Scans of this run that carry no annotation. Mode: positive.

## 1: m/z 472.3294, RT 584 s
80.9467:52 133.0858:41 148.9319:43 166.0604:28 181.1625:35 187.0334:24 213.2375:28 220.9349:21 251.0502:40 332.1537:41 336.8039:28 384.2516:27 453.3397:21 469.3351:52 469.4382:25 472.3267:100

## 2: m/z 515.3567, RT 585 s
124.0726:6 135.1008:6 190.8891:4 190.9044:8 202.8770:5 227.0830:4 233.7400:5 256.2438:8 290.8354:10 295.1924:7 331.1953:6 347.0037:8 383.3155:5 428.2580:5 469.3078:8 477.2042:6 511.5004:5 515.3561:100

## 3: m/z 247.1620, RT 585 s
124.0867:100 125.0871:15 206.1419:7 207.1332:6 244.9457:4

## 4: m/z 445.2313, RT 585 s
107.9673:15 221.1397:21 279.9931:12 341.1957:12 342.2043:21 353.2283:14 399.2347:34 443.1181:15 443.2550:25 443.3017:100 443.3386:70

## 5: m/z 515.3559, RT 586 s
80.9476:6 81.0885:7 82.9475:10 168.9162:6 273.2513:11 277.7991:8 346.9260:7 350.0930:11 356.2794:7 368.9701:7 435.4736:7 469.3157:12 496.5200:9 509.2672:6 512.4988:6 513.2137:7 513.3317:10 515.3578:100

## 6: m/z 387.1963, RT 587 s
168.0733:3 198.0729:3 283.1515:5 311.2004:4 325.1378:4 341.1956:14 342.1932:3 348.2363:4 369.4076:4 385.2538:24 387.1988:100

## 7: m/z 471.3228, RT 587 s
87.0442:93 90.9774:53 96.9156:83 149.1143:77 163.0855:70 185.9959:90 298.1124:87 328.0077:100 407.2505:60 425.3267:53 428.2731:83 469.0519:60 469.3138:70 469.3387:70 469.3858:60 469.7477:67

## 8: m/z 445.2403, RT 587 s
107.9640:4 141.0911:3 279.0365:4 399.2368:8 400.2327:4 429.0438:3 443.2977:29 443.3357:23 443.4250:3 445.2390:100

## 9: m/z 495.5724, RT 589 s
80.9435:14 87.0450:38 98.9826:16 194.0895:14 203.8608:11 205.0443:12 274.7939:11 325.1170:10 331.0337:12 363.7887:12 441.2532:14 447.2209:10 457.3448:10 477.8040:11 489.7970:17 493.2228:14 493.5485:14 495.5689:100

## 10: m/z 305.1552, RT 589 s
82.9464:12 90.9771:8 121.0658:10 128.0682:6 134.9999:8 245.1517:5 303.1457:23 305.1571:100

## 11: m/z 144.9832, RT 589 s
121.9657:100 122.5897:6 131.9608:20 144.9835:31

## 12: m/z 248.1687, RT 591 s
80.9470:7 124.0867:100 125.0693:7 125.9743:5 148.0839:15 149.0894:6 162.9997:8 165.1071:6 189.1132:15 207.1238:7 209.9130:7

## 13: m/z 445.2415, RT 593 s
107.9643:4 141.1264:4 150.9360:4 341.1751:4 357.1745:3 388.1187:4 399.2381:7 400.2506:8 401.2181:3 401.2628:3 427.2581:3 443.1834:3 443.2972:12 443.3294:19 445.2412:100

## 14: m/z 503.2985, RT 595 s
211.1266:26 216.9895:20 230.1326:24 259.9701:23 335.1597:27 353.2216:26 400.2441:27 457.2851:84 458.2674:41 499.3621:24 501.2625:40 501.3399:100 501.7961:29

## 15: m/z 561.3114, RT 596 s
124.0929:7 126.0648:5 154.1230:5 169.1139:7 222.9784:5 226.9242:5 251.0831:5 289.0899:4 444.8221:5 513.2399:6 515.3183:5 517.9891:4 519.4548:4 546.5076:5 546.5409:5 558.4768:5 559.3835:100 559.5190:27

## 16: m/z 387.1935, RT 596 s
80.9491:9 155.0140:6 160.9137:6 216.9233:12 228.9145:7 341.1998:30 371.2072:7 385.1672:5 385.2562:51 387.1973:100

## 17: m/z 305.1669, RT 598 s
140.9858:100 226.0680:66 303.1118:54 303.1384:46 303.3177:100

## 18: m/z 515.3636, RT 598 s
151.0772:91 174.0719:88 201.1678:94 251.1802:94 289.9364:62 290.8219:62 293.0576:53 373.1871:65 377.1428:59 415.7981:50 447.1504:56 469.3143:85 469.3639:62 490.8085:59 499.7968:65 500.3122:79 505.4732:56 513.3759:100

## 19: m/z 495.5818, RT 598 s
87.0430:65 98.9201:57 177.0535:63 195.1707:61 203.1264:59 226.9513:51 270.3042:69 287.1595:49 318.8104:71 325.2551:49 325.8074:49 399.8158:71 426.8004:96 427.2727:53 429.0345:49 479.2854:69 489.8036:100 492.5283:69

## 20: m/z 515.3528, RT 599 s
80.0502:4 85.0075:4 101.0609:6 176.9954:4 181.9555:5 184.8815:5 235.1710:5 248.8010:4 308.1363:4 349.0034:4 352.3554:5 436.9837:6 469.3369:6 470.3153:5 501.4851:4 502.5268:4 504.9312:4 515.3514:100

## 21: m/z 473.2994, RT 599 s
98.9857:4 132.9902:8 195.0022:8 201.1235:5 205.1493:4 217.1871:6 229.1974:5 269.8618:5 355.1910:5 358.9904:4 416.7851:10 454.4174:7 466.8791:6 471.1302:5 471.3311:100 471.4480:6

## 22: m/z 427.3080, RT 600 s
90.9789:4 117.0961:6 171.1277:4 180.8711:7 181.0682:5 188.9456:4 190.9004:5 208.0466:4 208.9095:4 340.1255:4 355.1635:5 381.3382:4 386.9960:6 407.3824:5 408.3407:5 425.3293:8 425.4449:12 427.3016:100

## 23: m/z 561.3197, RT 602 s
137.1338:5 183.2112:5 190.0490:5 204.1799:5 205.9784:7 275.0166:5 301.1564:6 330.8508:6 397.2908:5 411.2707:6 457.2255:6 457.2659:10 469.3095:6 515.3204:17 559.2723:7 559.3806:97 559.5151:22 561.3262:100

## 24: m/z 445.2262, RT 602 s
103.0371:21 157.1206:11 187.1071:13 231.1303:10 252.1913:20 341.2074:14 357.1773:14 358.9586:10 375.0291:11 376.1749:11 399.2283:15 400.2353:22 425.3233:10 442.4218:12 443.2115:16 443.2573:24 443.2953:100 443.3333:75

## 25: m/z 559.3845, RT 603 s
86.9800:6 87.0440:6 111.1184:6 203.1311:5 242.2430:6 249.1355:11 311.2940:19 312.3057:10 442.0861:6 457.2717:8 515.3213:5 516.3412:8 556.3231:7 556.3630:9 557.3875:7 557.4537:6 557.5330:7 559.3828:100

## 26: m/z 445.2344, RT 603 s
135.1208:7 167.0566:5 210.1131:5 341.1735:4 341.1995:7 399.2513:13 404.9815:6 443.2941:16 443.3333:29 445.2403:100

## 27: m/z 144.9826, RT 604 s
121.9671:100 131.9648:10 144.9812:43

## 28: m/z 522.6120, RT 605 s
114.0044:65 117.0945:56 147.9173:52 190.9106:50 202.8560:63 216.9188:44 217.0357:37 218.9244:39 242.2885:50 249.2483:43 311.2913:100 323.1350:59 345.9632:67 442.7362:44 479.3193:56 519.3578:41 520.2362:56 520.5460:93

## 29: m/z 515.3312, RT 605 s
90.9793:82 203.1331:74 221.9823:77 262.1124:72 275.2780:90 282.2505:56 283.2343:64 283.2655:49 356.8633:64 411.2653:59 455.0276:69 455.3541:49 471.3008:77 489.8125:100 490.7998:64 509.7936:59 513.3292:90 513.4252:49

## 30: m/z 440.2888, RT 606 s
87.0322:5 87.0441:7 107.9520:4 121.0604:6 133.0892:4 145.0908:5 153.0661:6 177.1635:6 186.2219:5 203.1304:12 214.1112:7 222.1465:5 239.1278:5 297.2085:5 371.2422:4 435.9789:7 438.2470:5 438.5043:100

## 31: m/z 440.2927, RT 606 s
87.0427:8 117.0879:5 145.0621:5 203.1339:5 318.9833:5 354.9809:4 379.2144:5 396.9997:7 423.2491:8 423.2899:5 437.0568:4 437.2148:5 438.1974:8 438.4586:5 438.5020:100

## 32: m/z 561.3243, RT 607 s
80.9448:5 96.0912:5 226.9525:8 239.0081:6 253.1418:7 254.9850:7 310.3084:14 371.2356:5 445.2351:4 470.1234:8 515.3152:15 541.4660:5 543.4933:5 557.3901:4 558.3730:5 559.3756:100 559.5157:26 561.3228:96

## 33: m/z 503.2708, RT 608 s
131.9696:37 194.9127:33 233.1100:30 241.1042:51 295.0673:68 309.2356:40 334.9708:42 341.2007:49 457.2699:100 459.2845:40 459.3480:28 487.7359:44 501.3027:100 501.3441:56 501.3828:37 501.5255:33

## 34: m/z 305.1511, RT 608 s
80.9473:80 149.0903:100 261.8976:98 280.8988:43 303.1332:85

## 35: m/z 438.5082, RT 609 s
87.0431:8 98.9829:31 123.0877:6 186.2175:6 227.2003:5 242.2855:5 319.1561:6 319.1891:5 397.0147:6 423.3208:11 436.1724:7 438.5029:100

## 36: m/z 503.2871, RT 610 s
123.1164:5 203.0620:4 243.1398:7 266.9487:4 281.2397:6 284.0925:5 326.9939:5 351.2084:4 353.2258:5 370.8437:5 438.9727:4 457.2777:15 459.2895:8 462.0461:4 482.8316:5 500.4139:7 501.5341:5 503.2837:100

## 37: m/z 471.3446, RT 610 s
117.0625:60 132.1012:55 190.8692:34 210.9843:34 242.2807:40 263.1607:60 332.0513:40 337.2393:49 461.3201:34 468.3120:49 468.3469:32 468.5339:100 469.1598:32 469.3858:74

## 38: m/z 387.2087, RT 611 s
87.0363:24 175.0624:16 216.9229:22 230.8760:27 315.0846:17 322.1373:16 340.2411:19 341.1961:100 362.8151:14 366.9524:12 385.1571:21 385.2595:77 385.3788:16

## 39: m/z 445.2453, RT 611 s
80.9493:21 115.9613:20 237.0238:29 277.1039:22 399.2372:41 401.9752:29 443.3311:100

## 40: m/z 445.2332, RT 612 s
87.0422:6 180.0360:6 183.0638:6 238.0057:5 243.0645:4 295.1124:10 399.2314:13 400.2382:4 425.2974:7 439.8112:5 442.6674:4 443.1824:7 443.2950:29 445.2384:100

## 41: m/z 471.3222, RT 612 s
107.0836:46 135.9673:64 154.0744:97 203.9847:92 267.1183:41 318.9486:44 355.0345:59 400.9946:67 402.8401:92 422.9628:51 425.2881:62 433.2149:49 459.3310:100 469.1976:41 469.3051:49 469.3559:59

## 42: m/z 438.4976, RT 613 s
80.9475:11 87.0428:17 98.9850:100 140.1689:12 145.0862:29 186.2199:20 222.0712:18 227.2036:19 253.0842:13 268.2987:19 282.2249:12 357.0421:15 375.2120:11 377.2268:13 379.2582:13 399.0221:14 421.2307:17 421.3534:12

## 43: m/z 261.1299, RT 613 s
90.9762:10 118.9656:4 161.0877:6 215.1143:5 217.9678:4 220.1692:10 230.1951:5 234.1702:5 259.1605:4 261.1313:100

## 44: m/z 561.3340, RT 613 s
158.9618:4 175.1386:7 190.9000:5 222.1170:6 282.2760:11 310.3049:4 328.3539:6 410.9669:4 427.2654:5 459.2872:6 478.3119:9 499.1003:6 515.3140:11 540.9918:5 555.5497:6 558.4051:11 559.3795:100 559.5153:30

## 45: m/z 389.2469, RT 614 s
80.9476:5 89.0590:6 110.1057:4 180.8718:5 208.9138:6 323.9624:5 341.1970:10 342.1924:4 384.2444:5 387.2006:100 389.2485:31

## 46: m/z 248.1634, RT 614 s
80.9450:5 124.0865:100 125.0874:17 148.0867:17 165.1093:19 166.0978:5 191.1644:5 206.1410:6 207.1337:5 248.1632:5

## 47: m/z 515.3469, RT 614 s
172.1236:54 205.1948:48 216.9169:32 256.0367:43 283.2545:40 344.9822:32 347.1767:33 385.1590:41 461.2433:38 471.2820:35 495.0143:97 512.3761:40 512.4006:60 512.5289:100 512.9750:32 513.2656:35 513.3332:84 513.3937:46

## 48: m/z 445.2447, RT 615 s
80.9519:8 151.0214:6 153.0920:7 223.0612:7 224.0522:5 229.0466:6 239.8592:6 242.9315:9 369.2169:6 380.1914:6 399.2439:10 400.2398:11 409.0105:7 436.3302:10 443.2564:6 443.3041:26 443.3304:37 445.2407:100

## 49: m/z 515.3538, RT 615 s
131.0799:4 135.0535:5 190.8669:5 191.8969:5 206.9649:4 215.2100:5 225.0935:5 239.1303:4 287.1270:6 346.8001:4 411.2657:4 447.2913:4 469.3165:5 479.3258:4 489.8086:5 512.3962:5 513.3286:6 515.3532:100

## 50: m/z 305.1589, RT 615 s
215.0875:8 233.1413:6 240.2732:9 246.9777:9 257.7995:6 303.0949:5 303.1451:18 305.1575:100

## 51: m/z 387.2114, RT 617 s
80.9495:26 157.0963:22 216.9229:39 218.0986:14 219.2076:31 219.8503:22 227.9792:17 283.1421:20 285.1292:16 293.1973:16 317.0016:23 339.3415:25 340.3109:19 341.1852:88 365.2644:37 371.2224:41 385.2484:100 385.2956:49

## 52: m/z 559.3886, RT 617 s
87.0437:23 163.0809:6 203.0666:6 223.8809:5 283.2623:12 285.0962:5 311.2944:9 312.2980:7 353.2339:7 435.0152:6 470.0033:6 504.4628:6 511.3600:6 556.3727:6 556.4362:8 556.5451:17 557.3676:11 559.3817:100

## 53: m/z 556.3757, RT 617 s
87.0439:99 88.0543:23 97.1037:22 145.1052:25 149.0960:22 163.0009:35 169.1503:26 203.1359:30 219.0219:25 247.9303:25 281.0600:42 300.0641:24 306.2780:22 311.2954:24 417.9822:22 554.2930:23 554.3593:64 554.4365:100

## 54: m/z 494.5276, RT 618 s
90.9804:66 98.9855:93 159.9647:38 203.1296:53 217.1240:47 226.8954:47 247.8039:45 256.7995:40 259.1348:53 264.8183:55 290.7838:40 346.9168:48 378.2326:36 379.3121:41 404.8000:43 453.3381:100 471.9521:53 489.8059:36

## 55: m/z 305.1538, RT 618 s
138.9074:100 147.0052:56 170.9606:48 212.2369:52 271.1407:37 274.0647:75 303.0658:52 303.0915:37 303.1442:83

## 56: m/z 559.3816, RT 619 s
87.0459:10 101.0974:5 158.9467:4 165.9345:7 183.0623:4 215.1525:7 221.0161:4 258.1391:5 311.2878:6 515.2784:6 515.3281:9 539.3464:6 556.3939:6 556.5472:12 557.3696:5 557.4399:4 557.5422:10 559.3810:100

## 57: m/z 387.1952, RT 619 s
208.8060:9 247.0894:6 258.9926:7 283.1534:9 293.0225:8 340.9671:7 341.1942:14 342.1881:5 342.7785:7 371.2270:11 385.1818:7 385.2583:46 385.2993:16 387.1971:100

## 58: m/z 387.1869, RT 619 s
90.9772:11 107.9650:11 215.0942:13 274.9708:6 283.1510:8 283.1779:7 311.1694:9 319.9959:7 327.0886:9 341.1974:9 367.2173:11 370.2594:8 371.2285:15 385.2113:11 385.2597:100 385.4313:14

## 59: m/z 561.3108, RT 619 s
87.0435:6 90.9772:7 133.0896:4 158.9617:5 162.1396:5 191.0712:5 282.2819:9 301.1904:4 327.2180:5 392.9881:5 513.3384:6 515.3119:6 516.2949:6 517.9338:5 529.7391:5 558.5250:5 559.3821:100 559.5142:37

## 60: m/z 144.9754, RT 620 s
121.9664:100 131.9624:11

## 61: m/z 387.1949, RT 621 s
89.0601:7 176.0686:9 190.9693:5 223.1363:6 252.1972:9 283.1452:7 286.9501:6 306.1379:6 328.1864:6 341.1965:5 344.9717:7 384.6795:7 385.2549:53 387.1966:100

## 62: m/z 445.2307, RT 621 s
176.0369:17 206.9011:18 227.9518:18 279.0924:17 328.0391:12 341.1934:13 354.2428:15 361.0067:24 371.2385:14 386.9812:16 389.7168:16 399.2461:49 401.2442:14 407.9438:14 409.2995:33 429.0356:14 443.2929:100 443.3360:27

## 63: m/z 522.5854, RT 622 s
112.0675:88 114.1353:82 247.1516:85 271.3175:59 344.8090:59 386.9965:76 393.2115:76 397.0302:71 404.3048:79 442.9736:71 452.9934:59 460.0417:71 465.7553:62 487.4333:74 503.1838:68 507.4101:85 518.2911:76 521.0410:100

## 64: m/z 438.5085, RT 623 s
87.0398:5 98.9845:4 158.9688:5 198.9869:4 203.1330:6 270.3139:5 287.0013:3 377.1365:7 423.2636:6 438.5053:100

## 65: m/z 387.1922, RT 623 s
171.0118:4 191.1756:4 216.9235:5 246.0145:7 266.7897:4 283.1531:6 284.1689:7 295.1801:4 338.3460:6 339.3487:3 341.1944:16 364.0023:6 365.7827:6 384.0763:4 385.2235:13 385.2565:21 385.2946:5 387.1971:100

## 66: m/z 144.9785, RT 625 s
121.9661:100 131.9596:15 144.9790:22

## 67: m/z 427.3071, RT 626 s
90.9774:12 137.1326:9 181.0729:5 244.9829:7 260.9189:8 262.9999:10 284.0950:8 299.1357:9 387.2374:5 425.2318:6 427.3037:100

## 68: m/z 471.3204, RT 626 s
152.1486:50 203.0553:87 213.8484:100 293.1461:50 400.9785:91 413.1289:43 424.9383:54 425.9818:63 468.2607:46 469.3314:63 469.5487:48

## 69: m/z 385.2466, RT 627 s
80.9404:48 123.0396:32 156.9880:30 166.9611:36 237.1441:57 288.1660:49 341.1956:100 341.9725:67 342.1936:35 383.1372:33 383.2777:56 383.4490:36

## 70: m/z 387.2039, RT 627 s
80.9497:9 90.9761:11 177.1142:16 184.8630:12 216.9268:10 218.9100:8 251.0082:9 263.1563:12 283.1452:8 285.1628:8 295.2000:10 327.2099:11 339.2495:10 341.1991:16 371.2156:18 385.1580:9 385.2498:100 385.2968:19

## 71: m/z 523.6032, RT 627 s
115.9615:6 123.0330:8 186.1863:9 222.9765:4 227.2026:5 270.3133:10 280.2670:4 323.2228:4 324.9864:4 330.8359:7 382.3618:7 395.2211:7 397.2111:6 463.3006:6 479.3520:9 520.5481:6 521.0084:7 523.6027:100

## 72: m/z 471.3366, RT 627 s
82.9447:58 89.0535:85 135.9650:55 150.9568:78 156.9858:65 213.1430:50 300.9698:60 311.2819:100 412.2077:70 419.0101:72 452.3407:55 468.3035:55 469.3155:63 469.5467:42

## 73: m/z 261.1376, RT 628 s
125.9383:72 175.0361:39 189.0901:100 214.8753:50 233.8956:35

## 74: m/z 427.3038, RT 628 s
158.9617:4 191.0526:3 257.1122:5 258.8903:5 299.1135:3 317.1554:4 358.9350:4 371.2457:4 425.2096:5 425.3165:5 425.3595:3 427.3000:100

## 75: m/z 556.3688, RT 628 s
87.0419:48 102.0954:24 117.0938:25 128.1578:20 133.0866:49 171.1411:18 195.1161:21 203.1402:20 235.1693:27 255.2314:22 321.1657:22 326.0721:23 327.1936:18 511.3555:27 553.3344:100 554.4199:75 554.5289:30 556.3706:97

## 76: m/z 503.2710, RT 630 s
87.0530:31 125.0594:34 179.0662:36 225.1159:43 253.0429:26 324.9045:36 336.9748:26 399.2338:56 400.2422:38 452.4924:30 457.2507:26 457.2863:100 458.2929:44 485.2848:33 487.1998:43 501.2810:30 501.3279:55 501.3811:30

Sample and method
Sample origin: Homo sapiens
Instrument: maXis
Study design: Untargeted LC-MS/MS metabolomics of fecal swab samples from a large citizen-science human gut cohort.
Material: feces
Clinical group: unhealthy (not otherwise specified)
Extract: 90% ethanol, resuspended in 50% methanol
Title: AmericanGut3K dataset
